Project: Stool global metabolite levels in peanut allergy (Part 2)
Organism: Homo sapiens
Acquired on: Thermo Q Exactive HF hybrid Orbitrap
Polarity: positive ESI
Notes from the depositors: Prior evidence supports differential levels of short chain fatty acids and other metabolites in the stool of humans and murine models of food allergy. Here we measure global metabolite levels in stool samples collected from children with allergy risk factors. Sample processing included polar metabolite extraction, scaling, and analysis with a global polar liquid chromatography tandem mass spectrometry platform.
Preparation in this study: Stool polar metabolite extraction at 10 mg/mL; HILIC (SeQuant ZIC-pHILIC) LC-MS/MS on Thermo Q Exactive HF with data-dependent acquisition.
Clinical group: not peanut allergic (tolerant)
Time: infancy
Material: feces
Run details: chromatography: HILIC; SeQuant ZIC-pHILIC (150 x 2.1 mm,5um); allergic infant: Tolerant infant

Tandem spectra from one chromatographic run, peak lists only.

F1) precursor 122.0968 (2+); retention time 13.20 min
peakList = [(60.0452, 42), (79.0550, 73), (103.0549, 24), (104.0711, 27), (105.0704, 999), (122.0969, 54)]

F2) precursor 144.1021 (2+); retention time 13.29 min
peakList = [(72.0440, 14), (75.1443, 13), (78.4482, 13), (79.0551, 26), (80.0502, 17), (81.0705, 66), (82.0659, 66), (86.3635, 12), (98.0606, 27), (108.0813, 51), (109.0649, 38), (126.0915, 112), (144.1020, 999), (154.6571, 12)]

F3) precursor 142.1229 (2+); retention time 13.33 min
peakList = [(55.0551, 25), (71.0499, 116), (72.0815, 114), (74.6939, 21), (77.9466, 23), (77.9769, 22), (78.0629, 19), (81.4535, 20), (85.1980, 19), (85.2509, 23), (88.0764, 65), (98.1808, 19), (100.0763, 140), (142.1228, 999)]

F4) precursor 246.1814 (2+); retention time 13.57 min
peakList = [(58.0661, 61), (72.0816, 43), (77.6663, 15), (84.0814, 113), (84.9262, 15), (100.0397, 31), (112.1126, 55), (129.1389, 17), (146.1651, 61), (172.0973, 31), (189.1232, 16), (229.1302, 14), (229.1545, 164), (246.1813, 999)]

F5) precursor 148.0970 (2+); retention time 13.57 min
peakList = [(54.1231, 26), (56.0504, 39), (60.0816, 102), (67.0551, 26), (68.0502, 111), (78.1974, 27), (82.0657, 92), (84.0450, 116), (86.0605, 88), (94.0655, 112), (112.0761, 167), (130.0865, 144), (148.0970, 999), (153.9765, 31)]

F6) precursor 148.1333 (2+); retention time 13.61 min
peakList = [(56.0504, 19), (60.0817, 60), (68.0503, 48), (70.0658, 14), (78.5551, 15), (82.0656, 34), (82.1191, 13), (84.0450, 51), (86.0606, 66), (94.0651, 64), (112.0761, 71), (130.0498, 12), (130.0863, 75), (148.1331, 999)]

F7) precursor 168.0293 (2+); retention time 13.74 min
peakList = [(56.0503, 14), (66.0347, 30), (75.5219, 11), (75.5447, 10), (75.5500, 11), (82.4113, 10), (94.0294, 257), (122.0242, 38), (140.0343, 469), (168.0293, 999)]

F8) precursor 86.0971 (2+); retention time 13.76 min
peakList = [(58.9361, 18), (69.0709, 102), (69.3853, 18), (69.3892, 18), (72.3094, 25), (72.3368, 20), (72.3423, 20), (75.4183, 22), (77.9422, 19), (78.6879, 19), (78.7319, 28), (78.7367, 19), (82.2744, 24), (86.0971, 999)]

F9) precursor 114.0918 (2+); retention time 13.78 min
peakList = [(68.0502, 15), (69.0708, 51), (78.4569, 17), (78.5446, 16), (79.0549, 74), (81.9806, 15), (81.9857, 16), (85.7702, 14), (85.8529, 13), (94.2247, 15), (96.0812, 47), (97.0651, 17), (107.8767, 14), (114.0917, 999)]

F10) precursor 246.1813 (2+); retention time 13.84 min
peakList = [(55.0551, 17), (58.0660, 53), (70.0659, 13), (72.0816, 54), (84.0814, 135), (100.0399, 28), (101.0237, 18), (112.1127, 50), (129.1388, 25), (146.1651, 61), (172.0974, 32), (189.1236, 27), (229.1550, 147), (246.1814, 999)]

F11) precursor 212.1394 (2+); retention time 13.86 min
peakList = [(58.0660, 134), (59.0501, 25), (70.0660, 192), (72.0816, 96), (88.0764, 39), (90.0921, 73), (98.0606, 122), (122.0966, 25), (123.0113, 73), (125.0713, 99), (167.1184, 62), (168.0691, 20), (195.1131, 999), (212.1386, 351)]

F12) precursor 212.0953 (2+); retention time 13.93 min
peakList = [(58.0660, 54), (70.0659, 191), (72.0815, 38), (88.0764, 21), (90.0919, 31), (98.0606, 119), (122.0967, 35), (123.0112, 30), (125.0713, 95), (167.1181, 60), (195.1130, 886), (212.0952, 999)]

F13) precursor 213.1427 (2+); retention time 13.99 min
peakList = [(70.0659, 119), (71.0692, 67), (98.0605, 54), (99.0640, 39), (125.0715, 35), (126.0748, 45), (168.1211, 47), (196.1163, 999), (213.1426, 336)]

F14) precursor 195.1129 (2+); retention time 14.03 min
peakList = [(70.0659, 161), (80.0503, 12), (98.0607, 81), (122.0972, 25), (125.0712, 76), (154.0740, 13), (167.1181, 74), (195.1130, 999)]

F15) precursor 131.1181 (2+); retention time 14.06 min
peakList = [(54.1217, 27), (69.3945, 24), (70.6887, 28), (72.4788, 25), (75.3188, 26), (75.4908, 26), (75.5998, 30), (77.9341, 25), (78.8109, 36), (86.0607, 76), (114.0917, 999), (121.7755, 24), (131.1184, 42), (133.0291, 26)]

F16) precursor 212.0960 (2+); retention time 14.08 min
peakList = [(70.0659, 145), (98.0605, 87), (122.0969, 22), (125.0712, 77), (167.1179, 49), (195.1129, 999), (212.0953, 165)]

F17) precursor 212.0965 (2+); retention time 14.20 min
peakList = [(70.0659, 204), (98.0606, 123), (122.0967, 34), (125.0712, 105), (167.1178, 60), (195.1129, 999), (212.0959, 40)]

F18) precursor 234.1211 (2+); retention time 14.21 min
peakList = [(58.9301, 22), (71.1699, 22), (74.1838, 26), (77.5261, 23), (77.5942, 23), (80.8611, 23), (80.9235, 22), (107.8655, 32), (112.0740, 28), (114.1478, 23), (121.7690, 22), (144.9933, 130), (217.1065, 79), (234.1213, 999)]

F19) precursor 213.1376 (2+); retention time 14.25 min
peakList = [(70.0659, 109), (71.0692, 72), (98.0606, 63), (99.0637, 44), (123.1003, 21), (125.0711, 40), (126.0749, 44), (168.1213, 39), (195.1125, 28), (196.1163, 999)]

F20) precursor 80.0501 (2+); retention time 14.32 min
peakList = [(53.0395, 13), (80.0502, 999)]

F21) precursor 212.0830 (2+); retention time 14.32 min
peakList = [(70.0659, 253), (98.0606, 157), (122.0965, 44), (125.0711, 143), (154.0736, 20), (167.1178, 66), (195.1130, 999)]

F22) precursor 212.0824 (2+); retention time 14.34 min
peakList = [(70.0659, 197), (98.0606, 108), (122.0966, 37), (125.0712, 105), (167.1181, 55), (195.1130, 999)]

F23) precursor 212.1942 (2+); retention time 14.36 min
peakList = [(70.0659, 185), (98.0606, 113), (122.0968, 29), (125.0712, 95), (167.1177, 42), (195.1130, 999)]

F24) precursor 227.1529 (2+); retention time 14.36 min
peakList = [(70.0659, 245), (71.0692, 126), (84.0814, 72), (85.0848, 48), (125.0712, 111), (126.0747, 118), (154.0734, 38), (155.0773, 60), (209.1292, 22), (210.1318, 999)]

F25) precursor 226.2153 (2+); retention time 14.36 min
peakList = [(70.0659, 290), (84.0815, 105), (125.0712, 187), (154.0738, 86), (181.1336, 26), (209.1286, 999)]

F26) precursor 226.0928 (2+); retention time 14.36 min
peakList = [(67.0551, 32), (70.0659, 693), (84.0814, 219), (98.0605, 36), (112.0756, 27), (125.0712, 393), (153.0658, 28), (154.0738, 183), (181.1338, 29), (209.1285, 999)]

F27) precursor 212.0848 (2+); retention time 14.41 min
peakList = [(70.0659, 163), (98.0606, 93), (122.0966, 20), (125.0712, 94), (167.1178, 41), (195.1130, 999)]

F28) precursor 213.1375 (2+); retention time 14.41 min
peakList = [(70.0660, 131), (71.0692, 75), (98.0607, 65), (99.0638, 59), (123.1002, 22), (125.0713, 45), (126.0747, 62), (168.1216, 50), (195.1132, 33), (196.1163, 999)]

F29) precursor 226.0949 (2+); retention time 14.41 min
peakList = [(67.0550, 26), (70.0659, 540), (84.0815, 171), (98.0605, 36), (112.0759, 21), (125.0712, 307), (153.0661, 29), (154.0737, 149), (181.1337, 24), (209.1286, 999)]

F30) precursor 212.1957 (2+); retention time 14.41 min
peakList = [(70.0660, 186), (98.0606, 99), (122.0965, 30), (125.0713, 90), (167.1179, 47), (195.1131, 999)]
